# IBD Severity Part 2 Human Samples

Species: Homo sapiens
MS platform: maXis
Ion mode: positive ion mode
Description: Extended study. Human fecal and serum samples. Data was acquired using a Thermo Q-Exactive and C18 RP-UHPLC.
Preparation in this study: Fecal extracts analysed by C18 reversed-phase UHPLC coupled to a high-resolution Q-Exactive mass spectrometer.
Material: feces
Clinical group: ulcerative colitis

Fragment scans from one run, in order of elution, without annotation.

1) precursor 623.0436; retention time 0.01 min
#mz	Rel. Int.
540.006	10000
477.991	3932
558.018	3393
455.989	2065
475.992	1935
393.972	1735
415.973	1407
413.977	1095
541.007	1066
331.956	954
478.992	565
457.987	521
559.020	473
373.964	462
351.964	459

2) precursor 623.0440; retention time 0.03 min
#mz	Rel. Int.
540.006	10000
477.991	3475
558.017	3181
475.994	1870
393.971	1759
455.987	1661
415.973	1212
413.977	1155
541.009	1003
331.953	802
457.984	659
289.942	534
351.961	530
391.974	506

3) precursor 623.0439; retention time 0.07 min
#mz	Rel. Int.
540.007	10000
477.989	4167
558.018	3135
475.994	2137
455.988	1918
393.971	1521
541.009	1433
415.973	1422
413.978	1414
331.954	835
351.960	767
457.984	752
289.944	557
478.991	529
373.965	503
353.956	481

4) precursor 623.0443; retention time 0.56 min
#mz	Rel. Int.
540.007	10000
477.989	3946
558.015	3323
393.970	2408
475.995	2124
415.972	1817
455.988	1588
413.978	1553
541.010	1294
457.982	680
351.961	675
289.946	656
478.988	615
331.957	536

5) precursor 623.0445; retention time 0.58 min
#mz	Rel. Int.
540.007	10000
477.990	3620
558.018	3000
475.995	1920
393.971	1901
455.989	1530
415.971	1329
413.975	1190
541.008	1130
331.952	1020
289.943	659
351.960	652
457.980	641
478.988	580
395.966	457
269.937	442
333.945	434

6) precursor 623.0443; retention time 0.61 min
#mz	Rel. Int.
540.007	10000
477.989	3961
558.019	3087
475.994	2351
393.972	1958
455.988	1843
413.980	1326
415.972	1133
541.010	934
331.953	785
351.959	658
478.987	535
333.950	470
353.956	454
559.022	446
457.986	444

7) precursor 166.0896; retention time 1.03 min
#mz	Rel. Int.
103.054	10000
120.080	3535
77.038	3501
91.053	1735
105.045	1011
93.070	982
84.960	878
104.056	809
79.056	653
95.049	608

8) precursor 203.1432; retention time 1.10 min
#mz	Rel. Int.
84.959	10000
72.937	3057
56.965	2734
86.098	1676
115.964	1305
67.934	1124
112.992	1067
118.941	1038
136.953	981
176.983	972
74.931	886
132.969	848
87.041	790
168.924	762
123.950	753
114.942	743
97.934	657
136.990	657
55.936	638
93.071	609
133.973	609
122.952	591

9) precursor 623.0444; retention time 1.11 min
#mz	Rel. Int.
540.006	10000
477.990	3341
558.016	2437
475.993	1564
455.989	1535
413.979	1112
393.972	1067
415.975	994
541.004	900
331.952	698
289.945	556
351.960	501
478.987	499
353.958	491
290.924	487
349.959	419

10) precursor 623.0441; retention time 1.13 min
#mz	Rel. Int.
540.007	10000
558.016	3128
477.989	2685
475.994	2089
455.987	1665
393.972	1530
413.978	1090
331.953	1059
541.007	1027
415.976	970
351.962	576
289.945	562
457.982	558
353.957	536

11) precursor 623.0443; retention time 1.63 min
#mz	Rel. Int.
540.004	10000
477.989	3396
558.018	3108
475.992	1936
393.971	1529
455.986	1392
415.975	1231
413.976	1088
541.012	995
331.955	662
457.983	614
351.961	545

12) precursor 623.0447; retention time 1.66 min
#mz	Rel. Int.
540.007	10000
477.988	3810
558.018	2693
455.989	2092
393.971	1914
475.992	1584
541.010	1360
415.975	1330
413.977	1113
351.964	611
331.952	598
289.941	572
125.993	462

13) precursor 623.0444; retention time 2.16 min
#mz	Rel. Int.
540.005	10000
477.988	3660
558.017	2349
475.993	2052
393.971	1568
455.986	1372
415.972	1331
413.977	1117
541.009	956
331.953	818
351.960	761
457.982	668
353.957	496
478.996	495
291.938	449
289.942	434
269.938	416

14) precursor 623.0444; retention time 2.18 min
#mz	Rel. Int.
540.006	10000
477.989	4442
558.016	3017
475.991	1825
393.970	1516
541.011	1498
415.970	1481
455.987	1092
413.977	1015
351.960	796
331.957	711
353.955	430

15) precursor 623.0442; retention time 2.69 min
#mz	Rel. Int.
540.006	10000
477.991	3615
558.017	3392
455.987	2563
393.970	2134
475.992	2010
541.009	1324
413.976	1289
415.972	1199
331.955	879
457.981	622
289.944	621
287.948	610
602.026	531
351.959	528

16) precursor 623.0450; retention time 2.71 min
#mz	Rel. Int.
540.007	10000
477.989	4149
558.016	3947
475.993	2118
455.984	1562
393.971	1528
541.008	1348
413.975	1234
331.955	1148
415.973	871
289.945	695
457.981	536
329.957	510
351.958	483

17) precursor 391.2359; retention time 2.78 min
#mz	Rel. Int.
86.097	10000
72.081	9116
70.065	6206
129.102	5908
185.165	5454
141.102	3721
84.081	3435
157.098	3074
130.085	3064
284.126	2993
216.098	2949
185.093	2930
173.128	2671
360.224	2312
147.114	2260
327.166	1559
246.181	1444
226.121	1276
217.101	1242
201.123	1180
186.168	1166
244.129	1103

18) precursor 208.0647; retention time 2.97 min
#mz	Rel. Int.
162.055	10000
116.049	9580
144.044	7944
134.060	4197
89.039	1738
92.049	1492
148.039	1058
107.049	1047
106.065	884
163.059	596
145.047	509
117.056	502
135.063	443

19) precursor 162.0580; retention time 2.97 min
#mz	Rel. Int.
89.039	10000
116.049	5273
144.044	2061
117.060	1110
114.034	815
126.032	695
134.059	607
90.034	551
61.008	503
105.035	495
104.049	463

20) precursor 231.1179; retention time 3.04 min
#mz	Rel. Int.
143.073	10000
158.096	4819
168.079	3208
130.065	2489
156.080	2195
144.078	1727
154.065	1146
167.072	997
118.065	975
157.087	749
117.057	687
84.960	542
159.099	513
169.080	504
128.051	416
129.070	403

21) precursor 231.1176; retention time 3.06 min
#mz	Rel. Int.
143.073	10000
158.096	6499
168.080	3811
130.065	3191
157.085	1863
156.080	1772
117.058	1732
167.072	1672
154.063	1097
118.066	997
144.079	977
129.069	691
128.048	581
155.076	576
169.087	556
146.064	411

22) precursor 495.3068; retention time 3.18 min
#mz	Rel. Int.
466.270	10000
478.271	5676
155.118	5543
225.092	4987
421.214	4495
112.112	4315
452.256	2760
467.275	2590
350.174	2213
100.075	2052
129.137	1941
271.098	1875
84.081	1820
422.215	1760
253.088	1662
479.277	1637
368.186	1369
229.200	1065
98.097	1042
324.155	938
213.093	913
438.238	882

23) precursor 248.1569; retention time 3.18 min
#mz	Rel. Int.
225.091	10000
155.118	5684
112.112	2930
84.081	2482
210.066	1768
226.095	1460
120.057	1265
211.074	1249
91.054	1172
207.081	1043
179.086	1002
113.070	879
107.047	869
182.068	828
131.049	745
129.137	730
163.036	663
153.104	632
103.053	612
227.100	570
229.201	504
197.062	498

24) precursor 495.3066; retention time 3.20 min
#mz	Rel. Int.
466.269	10000
421.214	5515
112.112	4899
478.272	4651
155.117	4593
225.091	4024
100.076	2894
467.273	2759
452.255	2622
350.175	2104
253.087	1931
84.080	1910
479.272	1848
129.139	1748
422.215	1732
271.098	1524
324.161	1231
169.132	1223
113.071	1204
229.202	1034
213.091	977
98.097	940

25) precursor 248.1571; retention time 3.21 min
#mz	Rel. Int.
225.091	10000
155.118	4321
112.112	3030
120.058	1356
226.093	1177
84.080	1022
107.050	1018
113.070	991
103.055	961
229.202	938
131.047	923
210.067	786
119.048	760
104.061	737
91.054	706
182.072	634
212.178	505
179.083	471
211.076	414
129.140	410

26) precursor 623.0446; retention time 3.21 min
#mz	Rel. Int.
540.006	10000
477.992	3896
558.018	2962
455.987	1590
475.993	1581
393.973	1517
541.008	1167
415.977	1102
413.977	1011
331.957	763
289.945	731
351.963	663
559.013	512

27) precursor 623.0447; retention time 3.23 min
#mz	Rel. Int.
540.006	10000
477.988	4064
558.019	3793
455.990	2118
475.994	2012
541.010	1422
415.972	1010
413.979	997
393.977	964
351.958	725
457.984	667
331.959	492
333.948	482
478.988	479

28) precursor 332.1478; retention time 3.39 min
#mz	Rel. Int.
245.108	10000
204.069	5850
231.057	5845
288.152	4246
205.077	3569
314.129	3538
203.061	3279
231.093	3157
246.112	1974
189.045	1733
232.059	1346
191.064	1244
268.148	1233
315.134	1017
202.067	946
232.100	858
189.082	854
226.096	755
176.077	709
229.073	709
135.049	663
217.077	630

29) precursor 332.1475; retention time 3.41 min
#mz	Rel. Int.
245.109	10000
231.058	4170
288.151	3545
203.061	3147
204.069	2915
205.077	2734
231.094	1901
246.109	1654
332.144	1503
314.127	1389
189.048	1279
289.152	1066
217.080	977
229.078	677
191.063	649
206.079	616
202.068	569
218.086	569
217.114	555
286.134	550
232.103	517
148.057	502

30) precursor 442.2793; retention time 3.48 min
#mz	Rel. Int.
206.118	10000
107.049	1788
205.134	1714
207.121	1348
277.192	1205
72.081	1001
220.133	830
276.206	801
149.060	555
294.217	549
425.242	465

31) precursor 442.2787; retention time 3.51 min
#mz	Rel. Int.
206.118	10000
107.049	2419
205.133	1672
207.122	1659
72.081	1124
277.193	1070
220.133	801
276.207	767
149.060	610
425.244	591
278.194	480
294.216	423

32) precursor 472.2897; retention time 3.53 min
#mz	Rel. Int.
206.118	10000
236.129	5386
137.061	3420
237.131	1467
207.119	1445
205.133	1296
72.080	1267
235.145	1156
277.191	1049
294.221	837
455.262	756
307.201	734
250.145	723
112.110	637
107.051	619
276.204	545
324.226	419

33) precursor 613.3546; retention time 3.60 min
#mz	Rel. Int.
517.128	10000
437.241	7599

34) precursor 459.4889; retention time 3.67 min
#mz	Rel. Int.
110.071	10000
136.077	7886
237.123	7749
120.081	5327
283.145	3074
235.121	2751
166.061	2722
129.103	2666
147.113	2449
285.134	2168
84.079	1859
101.072	1754
207.122	1663
137.078	1656
192.099	1537
397.686	1537
74.060	1494
70.065	1445
200.101	1277
363.697	1228
246.176	1116
441.196	1116

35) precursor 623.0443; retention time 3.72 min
#mz	Rel. Int.
540.007	10000
477.990	3350
558.016	2290
475.994	1644
455.988	1623
413.977	1438
541.009	1414
393.970	1354
415.973	751
457.985	698
291.938	579
351.961	571
395.972	518
353.958	428
411.979	406

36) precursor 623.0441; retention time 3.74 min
#mz	Rel. Int.
540.007	10000
477.989	3654
558.015	2868
393.971	2405
455.987	2148
415.973	1747
475.994	1729
331.955	1382
541.011	1180
413.975	1173
269.935	786
351.959	691
289.945	657
457.983	640
125.990	526

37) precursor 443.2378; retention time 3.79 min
#mz	Rel. Int.
225.093	10000
114.103	5713
267.104	2227
285.113	1827
131.128	1252
72.081	1067
268.107	974
253.090	881
425.228	881
384.188	826
295.093	751
86.097	714
277.156	705
293.344	659
260.133	649
147.046	584
320.162	584
317.998	575
258.104	566
193.023	547

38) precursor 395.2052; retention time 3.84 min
#mz	Rel. Int.
271.120	10000
272.126	3547
226.122	2396
212.107	1893
124.075	746
273.131	546
120.083	540
270.114	479
213.112	440

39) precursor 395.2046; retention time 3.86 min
#mz	Rel. Int.
271.121	10000
272.124	5571
226.122	4697
212.107	4646
270.112	1008
273.125	916
213.116	732
256.096	649
211.128	616
211.100	608
197.082	599
257.079	575
227.129	558
235.029	558
287.123	541
271.910	516
124.077	500
197.881	483
188.917	475
274.129	475

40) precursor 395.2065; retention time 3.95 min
#mz	Rel. Int.
180.103	10000
271.120	3552
124.075	2625
226.118	2385
181.104	2168
272.127	1656
212.107	1172
105.069	532
328.849	491

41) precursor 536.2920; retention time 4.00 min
#mz	Rel. Int.
251.121	10000
446.260	4597
279.118	3975
206.099	2678
120.080	2561
252.123	2008
248.160	1292
104.052	1188
447.269	1004
86.096	963
132.082	806
281.113	779
70.065	683
330.186	683
207.100	629
233.162	615
392.207	594
216.130	560
421.077	540
500.821	526
330.935	512
461.215	485

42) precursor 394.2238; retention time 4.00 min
#mz	Rel. Int.
180.101	10000
124.074	1423
181.105	855
271.121	614
212.112	607
138.088	587
273.126	587
162.093	561
120.081	496

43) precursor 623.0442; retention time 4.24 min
#mz	Rel. Int.
540.006	10000
558.019	3269
477.990	2519
393.970	2082
475.993	2057
455.986	1550
415.972	1192
331.955	1080
413.975	1070
541.004	798
559.019	676
351.963	606
457.984	554
289.940	519
290.928	464
395.964	462
329.961	431

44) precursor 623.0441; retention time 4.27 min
#mz	Rel. Int.
540.006	10000
477.991	3497
558.019	3278
455.985	2212
475.996	1604
393.969	1426
415.972	1349
413.976	1294
331.952	881
541.007	798
351.961	640
457.984	563

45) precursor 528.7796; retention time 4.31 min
#mz	Rel. Int.
528.772	10000
520.259	418
457.215	376
458.205	376
457.710	315
261.108	273
438.995	266
422.839	235
354.903	232
350.896	224
503.103	220
251.160	217
416.898	217
515.674	217

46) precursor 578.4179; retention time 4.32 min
#mz	Rel. Int.
560.401	10000
255.211	4769
561.399	4111
499.143	4060
492.751	3451
135.124	2944
435.278	2944
147.118	2894

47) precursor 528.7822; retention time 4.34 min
#mz	Rel. Int.
520.261	10000
457.202	9203
520.771	7202
330.948	7101
412.317	6800
525.951	6401
436.820	5902
481.751	5801

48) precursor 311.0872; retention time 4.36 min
#mz	Rel. Int.
156.077	10000
108.044	7476
92.049	4373
156.012	2476
154.061	1996
141.053	1195
173.059	1106
245.103	818
157.079	636
127.050	574
218.023	545
93.056	493
80.050	490
155.068	475
230.081	471
65.039	404
125.057	403

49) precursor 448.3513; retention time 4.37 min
#mz	Rel. Int.
430.331	10000
431.334	3618
428.317	1470
128.071	1075
429.325	888
100.074	684
432.341	576
161.133	529
140.108	411

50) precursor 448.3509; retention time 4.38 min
#mz	Rel. Int.
430.331	10000
431.335	3213
128.070	1655
428.316	608
161.132	572
432.337	518
100.075	501
273.221	437

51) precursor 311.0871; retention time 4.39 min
#mz	Rel. Int.
156.077	10000
108.044	6343
92.049	3411
156.011	2935
154.062	1876
173.058	1282
155.068	914
218.024	825
141.054	723
93.054	534
109.048	485
157.080	480
127.050	471
245.102	438
230.081	418

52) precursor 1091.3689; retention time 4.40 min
#mz	Rel. Int.
644.010	10000
470.324	4021
471.334	1177
636.790	449

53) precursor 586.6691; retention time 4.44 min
#mz	Rel. Int.
343.165	10000
467.242	2097
466.234	1854

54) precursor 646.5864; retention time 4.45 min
#mz	Rel. Int.
644.012	10000
446.258	4243
136.075	3342
622.294	3157
379.187	2285
120.081	2186
521.737	2100
645.011	1841
248.163	1711
102.054	1464
421.694	1217
365.193	1198
443.211	1044
72.080	988
457.208	958
457.710	871
623.293	871
147.111	865
372.158	853
84.044	760
201.085	754
447.265	741

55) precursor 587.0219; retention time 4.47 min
#mz	Rel. Int.
343.167	10000
467.240	2185
466.230	1453
464.216	635
177.110	605
344.173	605
89.059	442

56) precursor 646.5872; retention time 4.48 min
#mz	Rel. Int.
644.010	10000
446.262	2101
136.076	1888
645.016	1281
379.188	1245
594.326	1105
622.297	1091
365.195	1054
248.162	1017
120.081	1010
407.689	974
436.228	974
258.112	856
201.089	849
593.322	790
443.715	783
129.102	703
493.259	688
575.310	673
129.066	644
622.030	622
443.201	608

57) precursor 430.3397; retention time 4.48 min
#mz	Rel. Int.
128.071	10000
273.220	3528
255.212	2889
161.133	1968
147.118	1574
274.223	1476
100.073	1205
156.103	1205
135.116	1144
412.312	1107
93.067	1070
145.102	1033
99.986	959
129.075	947
241.194	836
109.100	824
200.158	824
413.326	824
215.175	775
158.159	701
419.133	701

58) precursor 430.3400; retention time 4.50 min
#mz	Rel. Int.
128.071	10000
100.076	2020
255.211	1920
161.134	1864
273.222	1471
129.073	1160
156.102	951
140.107	831
147.116	810
81.032	605
95.086	594
121.067	587
145.102	577
162.137	573
135.116	570
256.215	481
412.322	456
116.072	424

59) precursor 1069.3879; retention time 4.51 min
#mz	Rel. Int.
430.331	10000
448.342	3459
431.336	2751
449.351	614
644.012	478

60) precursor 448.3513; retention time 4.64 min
#mz	Rel. Int.
430.330	10000
428.316	6113
128.070	5938
431.334	4097
429.320	2810
161.133	2223
273.223	1569
156.102	1486
147.117	998
271.208	876
100.076	748
432.341	737
140.106	693
256.211	527
133.100	493
163.110	488
255.212	477
121.101	466
381.288	460
412.319	454
177.007	443
149.131	421
